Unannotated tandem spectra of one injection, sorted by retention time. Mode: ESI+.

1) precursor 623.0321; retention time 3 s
125.991 3
247.931 3
269.935 4
287.949 3
289.943 5
290.930 4
291.936 4
292.922 4
309.952 4
329.958 4
331.953 11
333.945 4
349.960 4
351.959 9
352.946 4
353.957 6
373.963 5
391.972 3
393.968 26
395.966 4
411.982 3
413.975 17
415.971 10
455.985 18
457.982 7
475.993 24
477.987 41
478.985 6
540.006 100
541.007 15
558.018 34
559.010 4
602.027 3
623.033 91

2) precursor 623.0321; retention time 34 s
269.935 5
287.949 6
289.942 7
290.926 5
291.936 4
309.951 4
329.958 5
331.955 12
351.959 11
352.936 4
353.953 6
354.937 4
373.962 5
393.969 22
395.963 4
413.976 16
414.958 4
415.971 15
455.989 19
457.982 8
475.995 22
477.987 37
478.981 6
540.005 94
541.011 11
558.018 32
602.017 4
623.034 100

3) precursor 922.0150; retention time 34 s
117.075 2
182.044 2
185.072 2
206.081 2
233.076 2
246.027 3
265.098 2
789.969 5
922.018 100

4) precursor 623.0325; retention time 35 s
125.991 6
269.935 6
287.949 4
289.944 9
290.926 4
291.935 4
309.948 3
311.941 4
329.955 4
331.952 12
333.942 5
349.967 4
351.958 9
352.943 5
353.955 6
371.966 3
373.965 4
393.971 25
395.972 4
411.978 4
413.979 14
415.973 13
416.954 3
455.987 22
457.982 5
475.993 27
476.990 4
477.987 40
478.977 4
493.996 3
540.004 100
541.007 13
558.017 37
559.021 6
623.032 98

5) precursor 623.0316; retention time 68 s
125.991 3
204.974 4
269.938 5
287.947 4
289.944 7
290.921 4
291.941 5
311.950 3
329.958 5
331.954 11
333.948 3
351.959 8
353.958 4
371.967 4
373.964 4
391.970 3
393.970 22
395.969 4
413.977 17
415.972 14
455.988 19
457.985 9
475.994 21
477.987 39
478.990 5
540.006 100
541.009 13
558.016 31
559.020 4
623.032 87

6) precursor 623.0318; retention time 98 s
125.991 3
267.937 3
269.940 4
287.951 4
289.942 9
290.925 4
291.938 4
292.924 4
309.951 3
311.948 3
329.956 3
331.956 10
333.954 5
351.960 10
352.945 3
353.953 5
373.968 6
391.972 3
393.970 21
411.976 3
413.977 11
415.973 14
416.959 3
455.986 19
457.984 7
475.992 23
477.989 37
478.986 4
540.006 100
541.006 12
558.016 30
559.022 4
623.032 81

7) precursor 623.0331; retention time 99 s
245.934 4
269.936 6
274.928 3
287.946 4
289.941 8
290.931 3
291.938 4
292.923 3
309.952 4
329.954 4
331.953 13
333.949 5
349.962 3
351.959 10
352.943 4
353.954 6
373.966 5
391.973 4
393.971 24
395.967 4
413.974 15
415.972 13
455.990 20
457.984 7
475.995 24
477.987 39
478.985 5
540.006 100
541.012 13
558.019 33
559.019 4
623.032 89

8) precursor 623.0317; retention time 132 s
125.990 4
247.932 3
269.939 4
287.943 6
289.944 8
290.926 6
291.936 5
292.917 3
309.945 3
311.947 3
329.963 5
331.953 14
333.947 3
349.965 4
351.959 12
352.949 4
371.968 4
373.960 5
391.976 4
393.970 24
395.970 4
411.982 3
413.975 17
415.971 16
455.987 26
456.994 3
457.986 7
475.992 22
477.988 39
478.976 6
540.006 100
541.011 11
558.016 33
559.016 4
623.032 86

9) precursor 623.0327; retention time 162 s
125.990 4
248.979 3
267.945 4
269.937 4
274.934 4
287.948 6
289.940 7
290.926 4
291.941 4
311.952 4
329.955 5
331.951 11
333.945 5
351.961 9
352.941 4
353.953 5
354.939 3
373.960 3
391.973 4
393.971 23
395.963 4
413.978 19
414.965 3
415.973 15
455.986 22
457.985 7
475.995 25
477.988 39
478.984 4
540.005 100
541.009 10
558.017 30
623.033 88

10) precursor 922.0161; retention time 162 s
126.058 2
226.027 3
281.152 2
300.982 2
301.008 4
301.075 36
302.044 4
302.080 7
303.070 4
304.040 2
441.052 2
525.063 2
545.950 2
565.969 3
922.014 100

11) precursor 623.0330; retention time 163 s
125.991 4
247.933 4
269.936 5
287.946 5
289.941 7
290.928 5
291.937 4
309.950 3
311.947 4
329.959 5
331.953 12
333.945 5
351.961 9
352.945 4
353.955 5
373.968 5
393.972 20
395.968 6
411.981 3
413.975 15
414.971 3
415.970 16
416.956 3
455.988 16
457.985 7
475.995 22
477.989 37
478.981 4
493.998 4
540.006 100
541.011 10
558.016 32
559.019 5
623.031 76

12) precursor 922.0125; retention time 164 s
209.091 2
301.071 14
304.058 2
341.131 2
591.205 2
644.036 2
651.531 2
677.924 2
702.583 2
723.722 2
789.992 5
922.017 100

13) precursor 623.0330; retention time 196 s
125.994 5
204.975 4
248.983 4
269.936 6
274.933 4
287.947 5
289.941 8
290.930 6
291.941 5
292.918 4
309.950 4
311.947 5
329.961 6
331.953 15
333.944 4
349.966 4
351.959 11
352.947 5
353.954 5
373.964 7
391.974 4
393.970 27
394.970 4
395.968 6
413.976 15
415.973 20
455.987 21
457.986 6
475.993 22
477.989 46
478.993 8
540.006 100
541.008 14
558.016 36
559.024 5
623.031 95

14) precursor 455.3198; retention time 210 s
100.076 5
112.026 5
116.071 33
125.043 5
137.068 6
145.106 6
152.149 6
165.073 5
166.095 7
185.061 5
187.097 6
199.038 5
199.115 5
199.143 13
199.181 100
200.179 10
205.052 5
207.071 5
211.109 8
219.053 5
226.162 5
227.141 10
227.177 67
229.148 16
242.135 5
245.071 6
261.131 5
262.111 5
263.966 5
275.178 5
285.078 5
340.266 6
344.082 5
386.236 5

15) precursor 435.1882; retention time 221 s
102.062 3
124.064 3
131.073 3
149.009 3
151.116 3
167.078 4
192.100 5
193.136 5
195.118 4
229.158 3
231.107 4
247.205 3
251.164 4
257.140 4
276.124 3
280.153 4
280.214 4
281.180 4
283.089 4
286.094 3
292.121 3
298.140 4
421.139 3
435.183 100

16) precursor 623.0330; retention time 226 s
125.990 5
204.974 3
245.936 3
247.933 3
269.935 5
274.931 4
287.947 5
289.946 6
290.930 5
291.940 6
309.955 3
329.956 5
331.952 10
333.950 4
349.965 3
351.961 10
352.948 3
353.955 6
354.941 4
391.970 3
393.970 28
395.967 4
411.987 4
413.973 14
415.971 20
416.956 4
455.987 21
457.982 7
475.995 26
477.989 44
478.986 6
540.005 100
541.006 14
558.017 33
559.023 4
623.031 86

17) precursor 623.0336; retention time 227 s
125.990 5
247.932 4
269.934 4
274.933 4
287.945 5
289.943 7
290.927 6
291.935 4
292.921 3
311.944 3
329.957 4
331.952 11
333.951 4
349.962 3
351.962 10
352.945 3
353.957 6
373.963 5
391.975 5
393.969 20
395.964 4
411.983 5
413.974 16
415.971 15
416.956 3
455.988 16
457.979 6
475.993 27
477.987 40
478.982 6
496.003 3
540.007 100
541.008 11
558.017 34
623.032 83

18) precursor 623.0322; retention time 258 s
125.991 3
204.977 4
247.931 4
267.941 3
269.935 4
287.945 5
289.941 6
290.929 3
291.940 4
309.953 3
311.947 4
329.964 4
331.951 10
333.948 4
351.962 11
352.944 3
353.946 6
371.969 3
373.964 3
393.968 24
395.962 5
413.976 14
415.971 16
416.956 4
455.989 19
457.981 7
475.992 18
477.990 38
478.984 7
540.007 100
541.012 11
558.015 33
559.019 5
623.034 87

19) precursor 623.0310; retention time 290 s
125.992 5
204.973 4
269.934 4
274.934 4
287.945 5
289.945 11
290.926 6
291.941 5
292.924 4
309.951 4
329.961 5
331.952 17
333.949 6
349.953 4
351.960 10
352.943 4
353.952 6
373.964 5
391.979 4
393.969 30
395.961 6
411.984 3
413.975 20
414.949 3
415.970 18
416.960 4
455.986 28
457.987 9
475.993 26
477.989 42
478.993 5
540.006 100
541.008 14
558.019 37
559.016 4
623.033 95

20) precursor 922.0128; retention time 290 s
133.099 3
179.869 2
207.175 2
215.183 2
229.190 2
321.942 3
353.208 4
406.332 3
423.369 10
424.361 3
545.968 3
566.958 3
581.388 3
789.997 5
922.019 100

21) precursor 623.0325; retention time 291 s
125.991 5
204.977 4
269.934 3
287.947 6
289.945 8
290.931 5
291.933 4
309.956 3
329.958 4
331.949 11
333.946 4
351.961 9
353.951 5
373.960 3
393.971 22
395.969 4
411.986 3
413.977 13
415.966 13
455.989 22
457.976 5
475.997 23
477.987 34
478.984 8
539.904 6
540.007 100
541.012 10
558.014 31
559.018 5
623.032 81

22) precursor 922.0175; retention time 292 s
117.049 3
134.995 4
189.107 3
189.152 4
228.091 3
253.202 4
405.357 4
406.362 4
417.195 4
423.358 14
424.361 4
494.938 3
677.988 4
789.983 4
790.022 4
922.018 100

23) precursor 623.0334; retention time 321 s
125.992 6
245.939 4
248.979 4
267.943 6
269.938 5
274.928 4
287.945 5
289.941 8
290.922 5
291.933 6
309.954 4
329.952 4
331.952 13
333.947 3
351.959 9
352.939 4
353.955 7
371.975 3
373.965 7
391.980 4
393.967 25
411.981 4
413.976 19
415.971 13
455.987 18
457.986 9
475.990 29
477.988 39
478.993 6
540.007 100
541.013 11
558.015 36
559.018 4
623.032 90

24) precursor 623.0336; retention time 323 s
247.934 4
248.980 5
267.939 3
269.936 6
287.944 5
289.940 7
290.921 4
291.936 5
292.923 4
331.948 16
333.949 3
349.963 4
351.962 10
352.947 5
353.954 6
371.974 3
373.963 6
393.967 26
395.966 5
413.978 18
414.972 3
415.964 11
455.986 24
457.988 10
475.994 18
477.987 45
478.976 6
540.007 100
541.006 12
558.020 32
559.020 4
623.032 87

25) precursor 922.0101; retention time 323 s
175.021 4
282.265 5
413.117 4
417.176 4
437.178 3
498.007 4
565.102 3
691.060 4
790.012 7
922.013 100

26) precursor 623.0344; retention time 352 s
125.993 4
165.091 7
204.976 5
245.937 5
248.978 4
269.935 6
274.933 5
287.945 5
289.943 7
290.929 6
291.931 4
311.949 7
329.953 4
331.954 15
349.967 4
351.954 10
352.946 4
353.937 5
371.977 5
373.962 6
393.968 25
395.967 7
411.987 4
413.976 18
415.973 19
455.988 24
457.982 7
475.994 21
476.995 4
477.989 46
478.995 5
539.861 4
540.006 100
541.011 12
558.018 37
623.030 86

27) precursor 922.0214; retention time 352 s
125.102 5
295.132 4
566.573 4
789.994 8
903.324 5
922.011 100

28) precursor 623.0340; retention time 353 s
125.991 5
204.971 5
247.931 3
269.938 4
274.932 3
287.949 4
289.940 10
290.923 4
291.936 5
311.944 4
329.953 4
331.951 12
333.952 5
349.955 4
351.961 7
352.942 3
353.957 5
373.958 4
391.967 4
393.970 23
394.967 4
395.963 5
411.983 4
413.975 13
415.972 13
416.964 5
455.986 19
457.983 6
475.992 25
477.989 32
478.985 7
540.005 100
541.008 10
558.018 35
559.011 3
623.031 80

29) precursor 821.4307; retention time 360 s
121.093 4
135.003 4
165.087 10
166.096 14
184.047 5
184.076 11
199.000 6
199.026 13
293.043 4
330.874 4
354.866 4
450.887 4
469.239 5
469.362 100
470.266 5
470.364 35
633.581 5
645.276 7
645.321 9
645.398 51
646.359 11
646.405 23
821.428 11

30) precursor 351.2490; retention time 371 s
139.082 5
349.170 5
349.225 12
351.248 100

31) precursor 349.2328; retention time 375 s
121.965 5
123.118 5
136.112 6
147.020 6
165.082 8
209.111 8
292.284 6
304.281 8
349.228 100

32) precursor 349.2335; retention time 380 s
96.096 5
97.104 6
109.102 5
111.081 5
197.069 5
206.107 5
209.120 16
220.143 5
229.037 5
288.244 5
291.220 4
301.102 4
345.249 5
347.209 6
347.246 5
349.233 100

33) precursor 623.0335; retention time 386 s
125.993 5
165.092 4
245.934 5
269.936 6
287.945 7
289.941 9
290.930 7
291.937 7
311.943 4
329.954 6
331.954 14
333.948 6
349.961 6
351.961 10
352.943 4
353.954 6
393.967 21
395.967 4
411.980 4
413.979 14
414.957 7
415.972 17
416.949 5
455.985 21
457.987 5
475.990 24
476.995 4
477.990 44
478.978 5
494.000 5
540.002 92
541.008 12
558.020 29
559.024 6
623.034 100

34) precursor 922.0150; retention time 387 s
112.087 7
121.063 5
135.002 7
184.060 5
288.901 5
301.140 43
302.136 9
661.351 7
800.975 6
890.110 5
922.010 100

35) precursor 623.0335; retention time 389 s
141.018 9
165.092 36
166.095 9
191.111 5
203.108 6
205.117 9
245.936 5
248.979 6
287.943 6
289.945 9
292.922 5
329.955 6
331.957 16
351.961 9
353.955 5
354.945 4
371.969 4
373.964 5
393.970 28
395.961 5
413.979 17
415.973 20
416.962 5
445.364 7
446.377 5
455.986 26
457.978 9
475.991 20
476.990 5
477.990 44
478.994 6
540.008 93
540.995 11
558.020 34
559.005 5
623.032 100

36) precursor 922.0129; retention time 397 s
135.002 10
175.037 9
301.139 10
403.924 6
504.295 6
623.322 6
922.022 100

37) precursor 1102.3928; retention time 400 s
135.005 2
481.216 2
481.365 28
482.368 13
483.368 2
499.374 2
522.386 2
643.859 3
644.015 100
644.905 3
645.019 15
646.010 3

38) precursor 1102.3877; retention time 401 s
135.003 4
179.067 2
220.951 2
400.245 2
481.364 27
482.340 8
482.371 10
487.376 2
499.379 3
522.433 4
523.395 2
643.898 8
644.011 100
645.021 11
646.051 3
939.134 2

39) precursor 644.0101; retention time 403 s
97.099 2
107.087 2
121.029 3
165.087 12
181.008 3
187.075 2
199.021 12
206.141 3
215.127 2
309.207 2
341.266 3
343.223 5
345.211 8
346.259 3
349.223 3
355.193 2
468.330 3
468.359 3
469.255 6
469.361 100
470.305 6
470.367 38
471.330 2
471.391 3
532.877 2
628.385 3

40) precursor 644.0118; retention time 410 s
165.090 8
199.020 10
331.216 3
333.127 3
333.237 100
334.170 2
334.240 31
335.253 2
337.100 5
469.363 79
470.280 4
470.369 16
471.369 4

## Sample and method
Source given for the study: animalia
Acquired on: maXis
Preparation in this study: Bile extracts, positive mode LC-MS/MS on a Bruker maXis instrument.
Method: positive mode LC-MS/MS, maXis
Material: bile
Title: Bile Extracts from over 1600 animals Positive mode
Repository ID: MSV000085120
